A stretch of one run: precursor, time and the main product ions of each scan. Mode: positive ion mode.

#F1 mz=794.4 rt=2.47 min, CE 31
594.4 (rel. 146)
681.5 (rel. 303)
690.3 (rel. 999)
717.2 (rel. 609)
723.0 (rel. 400)
732.4 (rel. 134)
733.2 (rel. 157)
779.2 (rel. 169)
782.2 (rel. 515)
783.1 (rel. 152)

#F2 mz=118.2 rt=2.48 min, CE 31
72.1 (rel. 999)

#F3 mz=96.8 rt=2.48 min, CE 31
55.1 (rel. 825)
67.0 (rel. 80)
68.1 (rel. 77)
69.1 (rel. 999)
79.0 (rel. 687)

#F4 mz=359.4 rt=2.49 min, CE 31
141.2 (rel. 55)
145.2 (rel. 81)
161.2 (rel. 106)
201.2 (rel. 79)
244.3 (rel. 138)
288.3 (rel. 59)
301.3 (rel. 999)
302.3 (rel. 229)
303.3 (rel. 207)
341.3 (rel. 64)

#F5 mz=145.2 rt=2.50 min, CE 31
85.1 (rel. 999)
86.2 (rel. 59)
99.1 (rel. 23)
103.1 (rel. 47)
127.1 (rel. 440)

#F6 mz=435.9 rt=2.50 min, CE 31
157.2 (rel. 67)
203.1 (rel. 127)
317.3 (rel. 58)
342.9 (rel. 185)
351.7 (rel. 73)
356.8 (rel. 120)
365.7 (rel. 60)
418.0 (rel. 127)
421.5 (rel. 188)
423.8 (rel. 999)

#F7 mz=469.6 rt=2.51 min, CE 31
161.1 (rel. 35)
189.1 (rel. 96)
317.4 (rel. 41)
402.4 (rel. 106)
407.5 (rel. 51)
416.4 (rel. 38)
442.7 (rel. 32)
446.2 (rel. 51)
448.9 (rel. 999)
457.6 (rel. 252)

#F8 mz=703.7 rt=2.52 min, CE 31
552.0 (rel. 863)
609.5 (rel. 307)
628.9 (rel. 213)
638.1 (rel. 562)
646.8 (rel. 298)
647.6 (rel. 187)
672.7 (rel. 221)
681.5 (rel. 205)
685.6 (rel. 418)
694.6 (rel. 999)

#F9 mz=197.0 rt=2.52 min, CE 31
124.1 (rel. 26)
151.1 (rel. 76)
164.0 (rel. 38)
169.2 (rel. 54)
178.3 (rel. 114)
179.1 (rel. 999)

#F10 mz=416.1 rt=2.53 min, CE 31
340.1 (rel. 22)
343.1 (rel. 53)
398.4 (rel. 105)
399.1 (rel. 999)

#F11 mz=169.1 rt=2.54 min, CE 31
150.4 (rel. 87)
151.1 (rel. 999)
152.2 (rel. 61)

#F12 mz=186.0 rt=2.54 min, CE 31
110.1 (rel. 999)
111.2 (rel. 69)
138.9 (rel. 20)
156.9 (rel. 27)
167.1 (rel. 295)
168.1 (rel. 36)

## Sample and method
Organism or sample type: Rattus norvegicus
Acquired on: Thermo Q Exactive Orbitrap
Method: positive mode, reversed phase C18-PFP
Material: brain tissue
Sample: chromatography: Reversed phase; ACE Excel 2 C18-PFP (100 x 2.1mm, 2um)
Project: Cocaine administration and withdrawal
Accession: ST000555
